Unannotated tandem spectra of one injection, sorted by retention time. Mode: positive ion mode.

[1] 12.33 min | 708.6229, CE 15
109.100 95
123.118 102
133.085 85
295.196 136
342.239 188
343.228 98
345.158 108
369.348 382
370.355 98
383.140 108
439.198 203
440.204 130
495.261 508
495.271 252
496.260 96
497.271 156
551.327 999
552.322 79
557.846 83
607.374 132
607.382 257
607.396 347
608.381 113
608.398 127
663.450 879
664.451 448
665.447 104
665.461 120

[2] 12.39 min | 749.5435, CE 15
89.058 74
91.055 56
143.088 49
150.136 97
173.094 49
229.192 66
320.260 84
341.117 53
345.161 51
351.205 48
369.350 52
382.206 49
419.349 49
463.208 68
464.948 53
479.337 58
491.018 65
497.283 62
557.554 69
576.770 52
613.860 56
622.891 79
651.332 49
683.102 49
695.309 51
709.696 66
711.583 65
749.547 999

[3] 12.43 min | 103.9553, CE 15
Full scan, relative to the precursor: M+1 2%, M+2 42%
50.945 557
57.970 365
65.947 471
66.973 480
67.937 288
73.058 497
73.905 999
78.954 346
92.928 288
94.061 423
94.882 288
99.115 299
100.133 807
100.896 729

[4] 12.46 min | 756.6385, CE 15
98.987 600
121.938 417
151.075 478
178.046 347
184.072 999
191.102 513
221.138 460
390.191 374
390.242 521
391.207 443
392.303 486
409.315 382
431.307 504
440.970 730
486.405 347
501.343 382
501.364 347
517.685 313
544.800 417
547.346 321
552.483 391
584.360 582
595.495 417
601.844 443
631.885 600
657.527 339
750.408 313
756.628 895

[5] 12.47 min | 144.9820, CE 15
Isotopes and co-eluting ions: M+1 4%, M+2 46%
91.056 354
103.954 960
103.957 591
105.953 999
115.059 594
128.048 229
143.058 302

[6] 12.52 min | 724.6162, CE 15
133.102 279
175.151 198
199.147 173
244.133 239
287.275 157
357.205 512
358.202 151
369.347 446
445.378 182
453.350 178
454.768 151
457.368 320
458.363 280
498.211 185
517.563 220
535.291 179
591.356 267
635.387 185
637.372 163
642.827 185
647.414 999
648.418 260
658.409 160
685.443 350
686.435 161
705.530 179
707.543 182
724.613 779

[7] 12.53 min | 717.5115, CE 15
133.084 21
177.089 35
199.090 25
209.079 23
277.214 21
311.252 22
349.197 24
351.218 22
441.206 34
441.218 141
442.220 89
445.279 26
497.275 999
497.677 23
498.265 38
498.280 207
509.368 25
618.852 22
631.449 27
687.335 20
715.180 27
717.513 359

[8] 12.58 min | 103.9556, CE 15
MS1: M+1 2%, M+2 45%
89.049 999

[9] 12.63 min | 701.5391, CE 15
93.068 46
167.099 34
169.929 35
272.155 38
316.977 34
333.203 363
334.209 85
335.214 113
343.196 37
365.877 29
369.351 59
413.238 121
425.396 36
444.457 31
458.399 38
473.455 30
475.297 35
491.592 32
491.875 31
509.658 39
544.289 40
556.226 31
566.394 31
567.563 31
596.777 37
613.306 34
618.177 36
701.538 999

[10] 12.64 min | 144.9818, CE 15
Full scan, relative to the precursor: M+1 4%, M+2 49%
62.929 218
68.069 166
103.898 113
103.955 951
105.954 999
122.096 113
133.062 250
143.072 540

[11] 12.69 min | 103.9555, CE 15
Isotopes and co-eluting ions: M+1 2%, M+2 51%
51.159 714
63.887 999
76.666 551
86.307 517

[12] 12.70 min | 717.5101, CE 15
123.117 371
148.117 335
189.162 349
228.205 314
259.235 264
269.307 335
351.211 307
352.217 349
369.348 999
403.113 393
406.257 414
471.377 285
496.785 428
508.389 478
540.120 756
543.667 592
550.312 335
553.662 371
556.384 314
563.214 485
575.890 521
613.322 442
631.465 314
670.242 264
671.084 264
682.322 300
699.436 399
709.852 357

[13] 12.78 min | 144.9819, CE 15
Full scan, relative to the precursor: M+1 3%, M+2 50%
62.929 837
64.927 668
77.908 158
80.051 475
103.953 522
103.957 643
105.952 999
121.126 181
121.967 215
128.062 238
129.065 543

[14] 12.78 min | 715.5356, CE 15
105.069 45
119.086 60
166.167 52
191.193 78
227.124 46
261.262 37
310.227 56
322.185 61
328.260 53
349.202 41
404.106 37
419.262 38
448.292 37
459.316 52
475.287 52
492.671 39
535.617 100
538.237 39
553.366 71
567.882 61
576.513 43
577.532 39
584.323 39
667.369 56
675.591 56
676.884 75
701.534 49
715.539 999

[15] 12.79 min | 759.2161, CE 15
147.066 203
184.075 259
207.032 228
221.084 339
266.996 233
277.799 92
281.050 999
282.050 216
283.048 169
324.988 96
326.966 217
341.015 346
341.024 84
359.028 86
391.210 140
395.958 95
415.028 87
415.041 80
416.032 102
429.079 102
429.092 215
430.096 124
503.102 277
505.106 85
628.032 106
712.673 88
730.599 133
759.214 275

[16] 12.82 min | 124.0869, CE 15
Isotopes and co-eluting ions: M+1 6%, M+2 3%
52.021 234
56.915 210
60.917 173
68.959 259
72.064 518
81.895 185
83.061 444
94.102 321
96.965 259
97.078 234
100.869 345
108.868 654
124.086 999

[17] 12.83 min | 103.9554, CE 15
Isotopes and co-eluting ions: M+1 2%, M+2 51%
53.860 586
58.655 883
66.763 586
67.560 482
68.975 792
70.187 790
75.451 999
78.525 500
81.607 792
88.949 482

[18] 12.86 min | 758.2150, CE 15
147.064 228
153.089 64
184.074 80
207.029 187
208.032 79
221.084 289
222.084 69
266.997 216
281.049 999
282.051 170
283.055 65
299.059 100
324.983 112
326.964 95
341.015 394
342.013 72
342.020 85
343.013 85
355.062 71
355.072 117
400.984 75
415.034 295
429.088 186
503.098 140
503.108 105
504.108 114
698.223 68
758.217 87

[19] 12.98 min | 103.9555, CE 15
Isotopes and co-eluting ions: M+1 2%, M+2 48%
51.696 999
85.207 932

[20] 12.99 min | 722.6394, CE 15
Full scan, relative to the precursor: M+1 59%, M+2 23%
105.070 453
109.099 205
135.082 281
149.135 275
159.114 226
175.148 532
191.779 373
257.132 526
257.227 245
285.693 306
357.198 536
369.352 230
425.316 239
430.767 214
433.274 275
437.331 269
438.285 251
491.291 207
526.855 318
549.336 281
555.365 520
603.527 483
609.382 410
649.370 391
667.406 312
670.057 410
701.421 324
722.640 999

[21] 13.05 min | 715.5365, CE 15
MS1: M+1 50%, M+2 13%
159.120 19
163.098 21
274.118 31
306.077 20
333.211 24
349.192 27
369.345 33
370.348 31
371.130 30
373.215 39
425.305 23
439.335 21
449.406 25
476.313 23
499.973 39
512.974 32
531.661 32
565.128 43
565.513 23
595.977 30
614.470 23
621.408 28
650.470 37
650.551 34
653.263 24
696.429 24
711.690 25
715.534 999

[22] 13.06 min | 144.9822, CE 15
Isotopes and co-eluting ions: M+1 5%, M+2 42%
80.051 277
103.956 999
105.036 284
105.952 377
106.956 292
107.086 200
127.053 200
128.068 182

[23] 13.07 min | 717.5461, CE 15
109.102 140
123.114 91
124.858 104
184.072 191
203.139 130
216.178 162
226.951 127
329.150 117
333.200 185
349.173 110
349.191 143
370.799 117
429.371 227
489.312 110
497.275 165
533.298 120
533.318 104
543.332 152
552.152 136
553.380 91
565.512 130
647.289 101
652.426 110
657.243 133
669.881 292
674.413 104
715.537 117
717.548 999

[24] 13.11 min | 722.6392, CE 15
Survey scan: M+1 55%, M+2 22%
103.016 386
109.101 286
143.029 275
149.130 386
175.081 263
187.114 269
191.105 304
205.122 298
231.149 275
261.255 263
315.126 269
353.229 321
396.042 345
409.245 333
445.163 292
481.411 485
495.372 345
505.299 269
507.980 327
582.031 286
603.531 999
613.376 356
641.547 567
645.123 327
695.705 321
702.053 520
705.533 269
722.631 824

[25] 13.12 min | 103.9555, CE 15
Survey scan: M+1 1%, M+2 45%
62.830 999
72.953 999

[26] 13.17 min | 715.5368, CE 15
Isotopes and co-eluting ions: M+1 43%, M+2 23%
81.069 19
133.085 23
135.115 19
154.097 21
207.208 17
272.152 17
305.213 20
362.930 17
370.353 28
419.284 21
430.163 18
432.240 19
436.707 23
509.097 30
530.327 45
538.480 24
545.721 26
550.353 20
553.943 23
565.488 22
597.383 18
602.886 36
615.901 34
616.700 25
635.568 20
652.666 20
673.159 40
715.532 999

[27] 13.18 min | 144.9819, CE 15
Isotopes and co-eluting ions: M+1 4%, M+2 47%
62.929 212
84.048 439
88.954 590
103.955 787
105.955 999
107.061 500
125.053 590
129.076 272

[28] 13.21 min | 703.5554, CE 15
95.084 24
109.099 19
123.115 28
203.175 24
311.086 29
319.148 20
319.218 18
333.199 32
334.202 41
335.216 331
335.224 100
337.227 35
369.341 35
369.352 35
428.136 19
429.428 40
464.203 27
555.840 20
557.141 41
575.374 26
579.335 21
586.332 30
639.121 31
653.700 24
685.549 19
694.956 30
697.486 22
703.557 999

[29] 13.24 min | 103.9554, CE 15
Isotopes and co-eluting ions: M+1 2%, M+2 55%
50.922 421
52.034 447
52.996 841
61.045 626
65.936 605
71.061 500
75.101 500
80.900 394
81.945 579
86.038 421
89.095 999
90.880 394
95.939 631

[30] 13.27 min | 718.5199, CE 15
93.069 132
102.076 79
106.950 116
153.096 99
242.924 105
344.212 111
351.228 82
352.214 78
407.911 70
452.677 103
462.651 64
481.196 95
497.275 95
503.283 99
520.302 95
595.464 91
615.545 86
618.399 107
622.347 78
626.414 231
632.452 70
650.479 70
651.159 72
681.391 171
698.693 117
715.016 109
716.942 138
718.516 999

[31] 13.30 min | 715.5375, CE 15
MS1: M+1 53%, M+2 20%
112.939 14
246.228 14
309.160 17
313.289 14
321.674 14
338.836 14
345.259 14
359.123 18
369.350 36
372.682 14
404.491 15
426.012 14
448.873 20
507.994 18
541.067 20
572.339 15
575.501 21
598.868 14
605.805 16
631.448 17
650.861 14
656.834 18
662.511 25
695.001 37
697.452 27
707.055 18
713.181 20
715.537 999

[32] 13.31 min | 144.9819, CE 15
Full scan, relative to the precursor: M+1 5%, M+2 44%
62.929 130
64.927 126
80.941 34
89.119 84
95.083 52
95.989 34
103.956 999
104.958 121
105.070 62
105.954 333
131.058 52
143.071 64

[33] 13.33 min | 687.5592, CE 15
83.087 57
89.061 48
121.099 25
200.100 28
232.899 24
277.700 24
316.780 23
317.205 46
318.212 39
319.183 28
319.224 325
320.227 36
359.197 23
369.347 87
370.352 26
406.382 51
408.259 23
412.313 32
433.135 22
446.260 33
475.307 45
496.119 35
578.356 53
593.841 33
635.416 26
651.913 30
654.942 34
687.563 999

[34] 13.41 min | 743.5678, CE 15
375.212 72
431.261 50
478.445 54
530.311 55
555.856 53
559.351 60
559.408 66
584.863 61
598.000 80
603.532 196
604.534 67
609.912 168
614.777 56
618.222 66
636.778 58
663.906 61
674.413 66
675.914 93
683.908 58
688.410 60
690.252 51
701.188 73
701.281 51
703.236 68
719.633 63
726.434 55
738.803 68
743.567 999

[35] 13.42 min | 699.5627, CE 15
90.977 213
106.949 40
122.925 63
133.086 84
158.963 214
226.952 198
258.902 56
333.203 46
369.350 57
493.559 41
509.605 73
520.983 45
556.465 44
579.233 54
589.602 54
599.370 41
619.667 39
625.195 42
634.974 47
656.808 50
657.996 55
660.209 62
662.301 46
680.276 42
686.863 61
691.413 44
692.228 71
699.564 999

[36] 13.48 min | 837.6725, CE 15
137.979 349
184.074 238
244.994 214
393.700 452
410.720 278
478.339 218
480.127 345
503.610 250
510.520 999
513.818 290
540.306 353
567.860 218
644.176 246
653.592 230
655.980 246
695.678 234
714.091 361
717.138 579
735.981 234
740.144 408
742.324 460
756.088 472
764.076 587
765.958 214
770.708 218
792.567 377
833.208 254
833.526 313

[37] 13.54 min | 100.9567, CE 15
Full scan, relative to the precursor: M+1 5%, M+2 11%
55.991 999

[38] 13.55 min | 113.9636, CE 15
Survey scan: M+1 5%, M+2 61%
101.950 583
113.961 999

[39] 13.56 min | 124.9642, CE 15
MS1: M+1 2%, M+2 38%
51.424 500
84.959 999

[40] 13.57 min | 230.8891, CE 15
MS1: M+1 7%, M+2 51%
90.997 285
102.955 285
120.044 214
120.912 365
125.964 187
130.898 396
130.909 206
131.900 278
132.904 999
134.015 254
135.966 412
144.904 127
146.988 119
147.920 246
148.086 293
148.899 119
148.907 325
150.908 595
152.904 253
152.981 151
156.914 159
170.912 349
171.926 357
173.933 198
178.110 246
189.114 285
193.927 309
213.109 285

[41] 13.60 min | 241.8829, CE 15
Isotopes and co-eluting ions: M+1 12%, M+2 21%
82.948 200
96.936 223
113.987 259
118.922 552
135.044 351
139.868 212
141.000 231
141.864 353
141.880 212
145.912 223
148.187 353
149.933 599
153.917 235
158.896 458
158.971 317
159.987 282
160.097 341
161.919 259
161.963 235
172.862 423
175.084 376
180.008 270
180.919 435
184.864 999
185.891 306
187.889 329
191.941 376
227.124 363

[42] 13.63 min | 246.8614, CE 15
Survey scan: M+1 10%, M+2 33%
68.982 134
77.039 126
119.929 256
129.911 210
130.894 118
132.904 353
133.074 189
145.072 155
149.901 411
149.906 999
150.914 223
150.919 117
151.864 118
158.923 113
164.903 151
165.866 269
165.912 118
166.913 113
167.861 430
167.917 748
168.859 122
180.144 155
188.117 113
188.905 176
190.933 377
190.939 127
205.823 143
209.262 109

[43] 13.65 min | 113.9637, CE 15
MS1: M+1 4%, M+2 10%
53.079 198
64.026 999
67.900 354
72.010 353
79.992 156
82.947 385
89.103 239
91.954 195
92.002 541
92.024 156
105.115 354
109.862 166
111.082 375
111.086 375

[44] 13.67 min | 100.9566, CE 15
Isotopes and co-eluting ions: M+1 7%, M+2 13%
78.802 999

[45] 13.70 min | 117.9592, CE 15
75.062 999

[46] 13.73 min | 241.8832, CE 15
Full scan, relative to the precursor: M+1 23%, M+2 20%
62.962 264
71.928 460
71.964 313
78.994 382
82.931 323
111.146 656
126.050 676
129.835 421
137.879 294
141.177 274
141.961 372
142.914 284
151.866 323
156.889 519
161.892 421
161.919 313
162.919 382
163.983 323
165.069 322
170.019 470
171.925 401
172.864 999
173.864 333
182.022 313
204.883 431
209.870 646
220.876 509
229.052 372

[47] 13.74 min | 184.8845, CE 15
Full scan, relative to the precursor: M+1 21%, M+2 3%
84.961 452
88.021 690
98.960 547
99.958 880
99.971 951
100.932 999
100.956 404
101.948 595
102.955 710
117.934 619
128.896 452
146.974 523
170.099 690
175.172 404

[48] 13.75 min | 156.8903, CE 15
74.942 413
105.079 435
113.962 290
115.964 272
117.962 635
133.068 308
144.074 198
144.081 999

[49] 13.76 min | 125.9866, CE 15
118.949 999

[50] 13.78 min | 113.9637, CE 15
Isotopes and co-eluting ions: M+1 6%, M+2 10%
54.003 422
58.980 816
61.910 295
81.051 366
93.014 703
105.139 492
108.108 239
110.002 267
111.088 999
112.003 233

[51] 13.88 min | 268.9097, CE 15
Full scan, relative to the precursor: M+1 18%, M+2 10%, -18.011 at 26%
84.962 391
97.945 364
111.905 364
121.154 418
134.876 432
136.878 364
137.870 391
142.924 310
145.914 364
150.915 405
156.892 338
156.960 391
157.869 540
166.933 486
174.901 554
176.033 540
181.027 999
186.935 376
189.866 500
189.914 419
192.883 594
195.884 419
205.895 351
210.885 688
212.870 351
216.938 378
230.829 526
233.844 607

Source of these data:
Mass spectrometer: Waters SYNAPT G2-S
